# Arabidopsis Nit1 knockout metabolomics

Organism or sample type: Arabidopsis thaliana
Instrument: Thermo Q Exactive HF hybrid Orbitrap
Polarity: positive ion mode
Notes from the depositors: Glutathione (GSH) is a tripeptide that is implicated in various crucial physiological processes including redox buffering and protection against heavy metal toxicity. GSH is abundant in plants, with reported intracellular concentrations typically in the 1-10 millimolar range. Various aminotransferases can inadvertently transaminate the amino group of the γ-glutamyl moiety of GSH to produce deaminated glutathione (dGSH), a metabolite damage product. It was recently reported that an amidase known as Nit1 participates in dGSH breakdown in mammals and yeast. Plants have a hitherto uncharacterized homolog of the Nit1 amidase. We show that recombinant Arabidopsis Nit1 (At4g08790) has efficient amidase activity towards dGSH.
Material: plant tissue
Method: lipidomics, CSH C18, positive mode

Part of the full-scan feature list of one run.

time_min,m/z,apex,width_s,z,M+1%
3.47,787.4975,6.8e5,3,1,60
3.47,724.4925,6.5e5,2,1,51
3.47,458.4209,3.1e6,2,1,31
3.47,259.1908,1.9e6,2,-,-
3.47,813.5126,1.5e6,2,-,-
3.47,883.4626,1.1e6,2,1,38
3.47,301.1411,8.6e5,2,-,-
3.47,472.4365,6.3e5,1,-,-
3.47,129.0553,5.9e5,2,-,-
3.47,241.1799,4.7e5,2,-,-
3.48,798.5643,2.9e6,3,1,53
3.48,434.3848,4.0e5,2,-,-
3.49,861.4804,4.1e6,3,1,54
3.49,782.5417,2.3e6,2,-,-
3.49,762.5174,1.0e6,2,-,-
3.49,214.1017,9.6e5,4,-,-
3.49,822.5659,9.5e5,4,1,55
3.49,614.4934,8.1e5,3,1,49
3.49,836.5892,4.9e5,2,-,-
3.49,377.2845,3.9e5,7,-,-
3.49,812.5441,3.7e5,3,-,-
3.49,855.5034,3.7e6,2,-,-
3.49,468.4416,2.2e6,2,1,26
3.49,712.4924,2.0e6,2,1,52
3.49,884.5559,1.5e6,2,1,49
3.49,848.5814,1.4e6,3,1,50
3.49,754.5025,1.3e6,3,1,50
3.49,746.4979,1.2e6,2,1,29
3.49,214.1273,1.1e6,2,-,-
3.49,814.5600,1.0e6,3,1,43
3.49,214.1338,7.2e5,2,-,-
3.49,730.5026,6.9e5,2,-,-
3.49,613.4834,6.2e5,2,-,-
3.49,188.0550,5.4e5,33,-,-
3.49,1060.0948,5.3e5,5,-,-
3.49,214.3781,5.2e5,2,-,-
3.49,527.9046,5.1e5,1,-,-
3.49,587.4380,4.6e5,3,-,-
3.49,780.5200,4.5e5,3,-,-
3.49,441.7968,4.4e5,3,2,69
